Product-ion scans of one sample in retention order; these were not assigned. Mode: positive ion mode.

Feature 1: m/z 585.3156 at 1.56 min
peak	Peak m/z	abundance
1	368.1759	13
2	385.2031	15
3	425.1964	6
4	439.2133	6
5	440.2183	4
6	467.2056	12
7	568.2911	4
8	585.3181	100

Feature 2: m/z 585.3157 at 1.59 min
peak	Peak m/z	abundance
1	368.1747	5
2	369.1828	6
3	385.2018	14
4	425.1978	10
5	439.2141	13
6	467.2090	12
7	567.3081	7
8	568.2915	5
9	585.3177	100

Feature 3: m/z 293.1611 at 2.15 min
peak	Peak m/z	abundance
1	165.1051	10
2	185.0956	15
3	201.1245	16
4	223.1057	9
5	229.0759	9
6	234.1085	100
7	239.0960	30
8	241.1128	41
9	242.1116	14
10	257.1105	10
11	267.0919	22
12	282.1031	21
13	284.1168	22
14	285.1023	72
15	293.1612	8

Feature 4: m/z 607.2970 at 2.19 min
peak	Peak m/z	abundance
1	607.3000	100

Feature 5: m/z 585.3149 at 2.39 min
peak	Peak m/z	abundance
1	368.1745	7
2	385.2021	17
3	386.2054	6
4	425.1953	9
5	439.2131	8
6	467.2056	19
7	468.2076	5
8	549.2949	5
9	550.2834	5
10	567.3074	7
11	585.3177	100

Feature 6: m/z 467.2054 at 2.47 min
peak	Peak m/z	abundance
1	239.0979	3
2	241.1121	6
3	282.1040	3
4	285.1014	3
5	324.1133	6
6	325.1177	3
7	449.1966	21
8	450.1964	5
9	467.2071	100

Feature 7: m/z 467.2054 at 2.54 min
peak	Peak m/z	abundance
1	224.0869	3
2	239.0984	2
3	241.1128	9
4	282.1014	4
5	285.1028	9
6	286.1084	2
7	324.1131	7
8	410.1863	1
9	449.1967	23
10	450.1980	6
11	467.2067	100

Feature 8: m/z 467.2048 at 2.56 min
peak	Peak m/z	abundance
1	239.0975	2
2	241.1135	8
3	257.1075	3
4	285.1000	5
5	324.1143	11
6	410.1840	4
7	449.1964	22
8	450.1976	7
9	467.2072	100

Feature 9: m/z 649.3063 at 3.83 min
peak	Peak m/z	abundance
1	647.2313	20
2	647.2935	11
3	649.3101	100

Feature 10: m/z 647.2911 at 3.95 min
peak	Peak m/z	abundance
1	647.2342	26
2	647.2933	100

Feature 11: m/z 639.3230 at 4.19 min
peak	Peak m/z	abundance
1	183.1507	6
2	187.1102	5
3	258.1447	6
4	270.1460	6
5	286.1414	6
6	353.2191	8
7	381.2116	5
8	411.7247	12
9	438.2332	6
10	440.2369	5
11	496.7601	100
12	497.2605	59
13	497.7620	15
14	498.2649	5
15	553.3007	4
16	553.8019	4
17	555.2847	5
18	556.2921	6
19	575.1256	4
20	612.3093	15
21	639.3214	4

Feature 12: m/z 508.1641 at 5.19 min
peak	Peak m/z	abundance
1	465.2290	5
2	491.2264	8
3	505.1588	12
4	505.6577	5
5	506.1562	6
6	508.1663	100

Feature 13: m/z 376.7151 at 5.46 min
peak	Peak m/z	abundance
1	146.0634	33
2	158.0991	18
3	160.0775	18
4	173.1052	32
5	174.0930	32
6	177.1044	23
7	192.1030	100
8	193.1055	15
9	202.0882	21
10	203.0831	66
11	211.1445	24
12	219.1131	27
13	221.1300	17
14	229.0969	15
15	237.1216	16
16	247.1083	41
17	272.1703	20
18	274.1510	75
19	275.1534	14
20	367.2436	15
21	373.2187	85
22	374.2204	18

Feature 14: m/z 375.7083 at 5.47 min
peak	Peak m/z	abundance
1	146.0621	21
2	158.0986	18
3	159.0790	11
4	160.0786	16
5	173.1052	32
6	174.0934	40
7	177.1036	12
8	192.1030	84
9	201.1041	13
10	202.0876	15
11	203.0822	67
12	211.1449	16
13	219.1138	27
14	221.1294	15
15	229.0981	13
16	230.1258	13
17	237.1248	17
18	247.1083	42
19	272.1714	26
20	274.1509	70
21	367.2438	16
22	373.2187	100

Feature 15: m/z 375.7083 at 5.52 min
peak	Peak m/z	abundance
1	146.0627	50
2	158.0617	15
3	158.0984	27
4	160.0781	29
5	173.1044	29
6	174.0923	39
7	175.0939	18
8	177.1042	18
9	192.1034	73
10	193.1070	15
11	202.0873	18
12	203.0820	69
13	219.1135	26
14	229.0986	19
15	247.1077	56
16	256.1407	21
17	259.1431	17
18	272.1712	35
19	274.1513	92
20	284.1342	18
21	367.2447	22
22	373.2192	100

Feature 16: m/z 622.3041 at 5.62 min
peak	Peak m/z	abundance
1	223.1058	12
2	239.1009	12
3	240.0852	25
4	339.2025	14
5	340.1854	12
6	405.2103	100
7	406.2140	26
8	423.2208	8
9	439.2155	23
10	440.2005	21
11	441.2016	6
12	505.2255	19
13	506.2247	10
14	577.3050	6
15	604.3124	9
16	606.3097	8

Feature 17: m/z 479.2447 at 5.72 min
peak	Peak m/z	abundance
1	197.1287	8
2	297.1421	8
3	305.1081	4
4	405.2105	11
5	406.2143	6
6	479.2462	100

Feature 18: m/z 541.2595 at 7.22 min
peak	Peak m/z	abundance
1	259.1418	9
2	359.1555	5
3	405.2073	10
4	541.2609	100

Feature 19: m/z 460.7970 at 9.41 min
peak	Peak m/z	abundance
1	157.1384	4
2	233.1637	10
3	261.1581	5
4	390.2594	10
5	390.7594	7
6	435.2766	5
7	438.2901	5
8	446.8016	25
9	447.3048	21
10	447.8015	8
11	451.7913	6
12	452.2838	8
13	460.7980	100

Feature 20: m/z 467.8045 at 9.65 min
peak	Peak m/z	abundance
1	157.1355	4
2	185.1313	4
3	199.1820	5
4	233.1652	19
5	261.1591	6
6	298.2135	5
7	380.2739	4
8	397.2685	9
9	397.7709	5
10	411.2638	5
11	418.2900	7
12	445.2983	5
13	448.2890	6
14	453.8087	45
15	454.3101	21
16	454.8131	8
17	458.8033	7
18	459.2940	9
19	459.7995	6
20	465.2286	14
21	466.2352	7
22	467.8063	100

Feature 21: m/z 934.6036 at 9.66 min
peak	Peak m/z	abundance
1	934.6077	100

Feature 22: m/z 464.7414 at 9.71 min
peak	Peak m/z	abundance
1	157.1346	13
2	185.1283	20
3	199.1812	19
4	233.1643	46
5	261.1606	42
6	262.1616	11
7	298.2144	19
8	377.2511	11
9	388.7551	14
10	397.2677	35
11	411.2649	20
12	411.2951	16
13	411.7677	12
14	446.2871	12
15	448.2885	15
16	453.8092	100
17	454.3104	71
18	454.8123	17
19	458.7993	16
20	459.2945	24
21	459.7958	23
22	460.2939	12

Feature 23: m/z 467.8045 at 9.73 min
peak	Peak m/z	abundance
1	151.0861	5
2	157.1351	7
3	199.1809	6
4	227.1738	3
5	233.1649	19
6	234.1673	4
7	261.1593	9
8	264.1693	4
9	298.2133	4
10	389.2507	4
11	397.2680	8
12	411.2643	9
13	411.7687	4
14	448.2890	7
15	453.8085	41
16	454.3108	22
17	454.8113	7
18	459.2943	8
19	459.7971	4
20	465.2301	14
21	466.2331	5
22	467.8060	100

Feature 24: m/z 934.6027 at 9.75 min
peak	Peak m/z	abundance
1	934.6069	100

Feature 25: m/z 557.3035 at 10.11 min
peak	Peak m/z	abundance
1	146.0843	92
2	164.0931	26
3	165.0578	18
4	181.1022	26
5	187.0984	22
6	190.1242	24
7	232.1334	66
8	246.1488	39
9	247.1497	20
10	271.1371	21
11	307.1585	24
12	311.6790	20
13	313.1426	21
14	343.1734	20
15	421.7336	24
16	422.2359	21
17	430.7378	27
18	431.2390	20
19	439.7423	36
20	440.2426	30
21	554.2433	100
22	555.2474	39

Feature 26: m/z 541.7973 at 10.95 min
peak	Peak m/z	abundance
1	200.9527	8
2	538.2491	12
3	539.2550	4
4	541.7995	100

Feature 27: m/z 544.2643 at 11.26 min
peak	Peak m/z	abundance
1	186.0181	15
2	200.9544	4
3	243.0750	13
4	244.0779	2
5	259.0692	3
6	279.1577	4
7	287.0630	8
8	380.2030	4
9	544.2665	100

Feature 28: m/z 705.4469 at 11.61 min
peak	Peak m/z	abundance
1	353.1782	4
2	475.3281	4
3	688.4266	3
4	705.4503	100

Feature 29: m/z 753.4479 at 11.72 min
peak	Peak m/z	abundance
1	649.3901	3
2	718.4376	4
3	736.4211	3
4	753.4504	100

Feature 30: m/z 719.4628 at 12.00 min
peak	Peak m/z	abundance
1	200.9537	2
2	353.1792	2
3	517.3332	2
4	663.3978	3
5	702.4426	2
6	719.4664	100

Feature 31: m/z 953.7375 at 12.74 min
peak	Peak m/z	abundance
1	179.0025	5
2	200.9530	6
3	226.9503	9
4	297.2990	5
5	530.4309	7
6	953.7440	100

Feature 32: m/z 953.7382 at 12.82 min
peak	Peak m/z	abundance
1	158.9643	4
2	178.9995	5
3	200.9532	7
4	226.9515	12
5	297.2962	4
6	298.3009	4
7	311.3144	6
8	445.3289	4
9	953.7426	100

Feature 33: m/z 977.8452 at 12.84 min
peak	Peak m/z	abundance
1	200.9530	9
2	226.9518	10
3	301.2113	6
4	427.1763	6
5	977.8520	100

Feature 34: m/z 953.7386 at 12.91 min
peak	Peak m/z	abundance
1	158.9666	3
2	193.0521	3
3	226.9523	4
4	277.1453	4
5	297.2961	6
6	311.3143	3
7	531.4310	2
8	953.7438	100

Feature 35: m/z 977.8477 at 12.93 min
peak	Peak m/z	abundance
1	200.9527	4
2	226.9517	4
3	907.3507	6
4	977.8521	100

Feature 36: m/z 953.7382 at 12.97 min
peak	Peak m/z	abundance
1	194.0573	2
2	226.9528	7
3	297.2957	4
4	431.2834	3
5	698.6093	2
6	953.7432	100

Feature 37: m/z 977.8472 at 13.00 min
peak	Peak m/z	abundance
1	158.9670	3
2	200.9521	4
3	937.8660	3
4	938.8644	5
5	977.8525	100

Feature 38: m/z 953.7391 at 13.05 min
peak	Peak m/z	abundance
1	158.9677	2
2	193.0540	2
3	200.9548	3
4	226.9519	4
5	297.2984	4
6	311.3073	4
7	312.3154	2
8	315.3086	2
9	431.2823	2
10	432.2853	2
11	529.4290	4
12	953.7437	100

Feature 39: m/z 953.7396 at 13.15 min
peak	Peak m/z	abundance
1	158.9663	2
2	179.0030	1
3	193.0161	2
4	200.9545	2
5	226.9516	3
6	277.1489	1
7	297.2956	4
8	298.2988	2
9	311.3110	2
10	329.3210	1
11	446.3358	1
12	530.4258	2
13	698.6132	2
14	953.7437	100

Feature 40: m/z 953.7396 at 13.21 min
peak	Peak m/z	abundance
1	158.9659	1
2	179.0025	2
3	200.9525	2
4	226.9511	3
5	297.2977	3
6	298.3011	2
7	311.3139	2
8	431.2829	1
9	445.3337	1
10	529.4286	3
11	530.4273	1
12	614.8452	2
13	697.6179	1
14	699.6104	1
15	953.7435	100

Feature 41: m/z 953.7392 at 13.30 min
peak	Peak m/z	abundance
1	158.9663	2
2	200.9526	2
3	226.9525	2
4	277.1474	2
5	297.2971	2
6	311.3135	2
7	445.3330	1
8	446.3307	2
9	529.4272	2
10	530.4270	2
11	549.1913	1
12	698.6172	1
13	953.7453	100

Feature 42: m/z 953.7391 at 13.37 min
peak	Peak m/z	abundance
1	158.9655	1
2	200.9551	1
3	226.9532	6
4	267.0385	2
5	268.0379	1
6	297.2975	5
7	310.9295	2
8	311.3150	2
9	431.2831	1
10	445.3372	2
11	446.3366	2
12	529.4258	3
13	530.4305	2
14	531.4293	2
15	953.7443	100

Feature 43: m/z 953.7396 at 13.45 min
peak	Peak m/z	abundance
1	158.9658	2
2	179.0038	2
3	193.0556	1
4	200.9543	1
5	226.9526	2
6	263.0956	1
7	297.2961	2
8	445.3347	1
9	529.4266	2
10	530.4302	2
11	698.6154	1
12	953.7439	100

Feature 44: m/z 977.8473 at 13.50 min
peak	Peak m/z	abundance
1	158.9655	2
2	200.9549	2
3	226.9523	5
4	504.8739	2
5	572.8641	2
6	937.8530	3
7	938.8634	5
8	939.8709	2
9	977.8535	100

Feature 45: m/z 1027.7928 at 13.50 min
peak	Peak m/z	abundance
1	200.9529	6
2	226.9508	21
3	556.8780	7
4	1025.8030	46
5	1027.7990	100

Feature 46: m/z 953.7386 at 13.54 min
peak	Peak m/z	abundance
1	179.0031	2
2	193.0542	2
3	200.9520	2
4	226.9527	3
5	297.2979	4
6	311.3132	2
7	446.3369	1
8	529.4275	2
9	530.4278	2
10	546.8640	1
11	953.7441	100

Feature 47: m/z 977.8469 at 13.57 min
peak	Peak m/z	abundance
1	158.9662	2
2	200.9551	2
3	226.9532	3
4	937.8600	4
5	938.8637	3
6	939.8591	2
7	977.8528	100

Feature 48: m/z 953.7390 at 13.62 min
peak	Peak m/z	abundance
1	158.9654	1
2	179.0041	2
3	193.0183	1
4	193.0554	2
5	200.9532	4
6	226.9523	2
7	277.1472	1
8	297.2977	2
9	298.2991	2
10	311.3121	1
11	329.3208	1
12	431.2846	2
13	432.2813	1
14	445.3330	2
15	446.3375	1
16	529.4293	1
17	530.4301	2
18	698.6100	1
19	950.8240	1
20	953.7433	100

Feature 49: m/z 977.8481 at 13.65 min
peak	Peak m/z	abundance
1	226.9522	3
2	937.8577	5
3	938.8688	5
4	940.8647	2
5	977.8535	100

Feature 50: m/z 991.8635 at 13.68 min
peak	Peak m/z	abundance
1	200.9517	4
2	991.8683	100

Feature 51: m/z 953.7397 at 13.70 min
peak	Peak m/z	abundance
1	200.9532	2
2	226.9529	2
3	277.1465	2
4	297.2967	3
5	311.3142	2
6	315.3049	1
7	529.4253	2
8	530.4300	2
9	951.8786	1
10	953.7433	100

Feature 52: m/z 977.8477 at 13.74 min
peak	Peak m/z	abundance
1	158.9661	2
2	200.9528	3
3	226.9538	4
4	504.8839	2
5	938.8649	2
6	939.8533	2
7	977.8525	100

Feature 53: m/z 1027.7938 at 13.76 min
peak	Peak m/z	abundance
1	158.9660	5
2	174.9556	5
3	200.9553	5
4	226.9510	17
5	1025.7997	49
6	1027.7983	100

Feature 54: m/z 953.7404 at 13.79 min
peak	Peak m/z	abundance
1	158.9649	2
2	179.0024	1
3	193.0561	1
4	200.9538	2
5	226.9512	2
6	263.0963	1
7	297.2974	4
8	298.3035	1
9	311.3137	2
10	312.3155	1
11	315.3071	1
12	446.3365	1
13	529.4274	2
14	530.4302	1
15	949.8226	1
16	953.7444	100

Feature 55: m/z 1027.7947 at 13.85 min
peak	Peak m/z	abundance
1	158.9661	6
2	200.9538	9
3	226.9530	11
4	1023.8643	4
5	1025.8011	53
6	1027.7992	100

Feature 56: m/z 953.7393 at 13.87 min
peak	Peak m/z	abundance
1	158.9666	2
2	179.0032	2
3	193.0559	1
4	200.9531	2
5	226.9514	2
6	297.2955	3
7	298.2992	1
8	315.3073	2
9	445.3342	1
10	519.3142	1
11	529.4260	3
12	530.4238	1
13	951.7223	1
14	953.7441	100

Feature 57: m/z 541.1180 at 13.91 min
peak	Peak m/z	abundance
1	147.0680	6
2	148.0685	1
3	200.9529	3
4	207.0331	2
5	221.0850	2
6	223.0824	1
7	281.0512	17
8	282.0522	12
9	283.0492	10
10	284.0488	3
11	285.0472	2
12	299.0605	2
13	300.0618	1
14	326.9661	3
15	327.9658	5
16	328.9624	3
17	341.0168	3
18	342.0180	2
19	343.0143	3
20	416.0371	2
21	417.0339	2
22	541.1202	100

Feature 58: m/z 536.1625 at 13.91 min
peak	Peak m/z	abundance
1	147.0682	23
2	148.0693	4
3	207.0334	7
4	221.0853	10
5	223.0647	4
6	265.0199	5
7	281.0515	100
8	282.0520	23
9	283.0490	12
10	299.0613	11
11	300.0616	3
12	326.9654	22
13	327.9662	6
14	328.9634	4
15	341.0174	10
16	342.0179	4
17	415.0355	12
18	416.0365	4

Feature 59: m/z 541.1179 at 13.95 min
peak	Peak m/z	abundance
1	147.0682	7
2	148.0701	2
3	149.0661	2
4	200.9533	2
5	207.0337	2
6	221.0855	3
7	266.0207	1
8	281.0514	16
9	282.0518	14
10	283.0490	11
11	284.0495	3
12	299.0615	2
13	300.0618	1
14	326.9660	3
15	327.9655	4
16	328.9628	3
17	341.0179	2
18	342.0181	2
19	343.0152	2
20	416.0371	2
21	417.0349	2
22	541.1202	100

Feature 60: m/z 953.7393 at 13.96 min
peak	Peak m/z	abundance
1	179.0033	2
2	200.9559	1
3	226.9516	3
4	277.1464	1
5	297.2985	3
6	311.3120	2
7	329.3250	1
8	445.3343	1
9	446.3363	1
10	529.4260	2
11	530.4321	2
12	549.5770	1
13	697.6149	1
14	698.6155	1
15	699.6235	1
16	949.8231	1
17	951.7328	1
18	953.7451	100

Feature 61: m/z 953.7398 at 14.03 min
peak	Peak m/z	abundance
1	158.9679	1
2	179.0011	1
3	193.0547	1
4	226.9523	1
5	267.0310	1
6	277.1455	1
7	278.1540	2
8	297.2953	4
9	298.2993	1
10	311.3130	2
11	315.3084	2
12	431.2835	1
13	445.3322	2
14	529.4311	2
15	530.4299	2
16	891.3505	1
17	949.8315	1
18	953.7442	100

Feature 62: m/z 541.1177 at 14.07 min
peak	Peak m/z	abundance
1	147.0674	9
2	148.0694	5
3	200.9534	32
4	216.9409	5
5	226.9527	5
6	281.0515	21
7	282.0509	26
8	283.0484	11
9	300.0611	5
10	326.9656	7
11	327.9664	8
12	328.9653	6
13	342.0168	5
14	343.0138	6
15	416.0385	6
16	541.1198	100

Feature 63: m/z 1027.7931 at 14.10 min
peak	Peak m/z	abundance
1	200.9528	4
2	226.9523	5
3	1025.8010	45
4	1027.7985	100

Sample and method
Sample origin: Streptomyces
Acquired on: Bruker maXis ESI Quadrupole TOF
This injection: medium: YPM agar; extract: methanol, solid phase extraction; material: agar culture extract
Tags: Streptomyces, Insect-associated
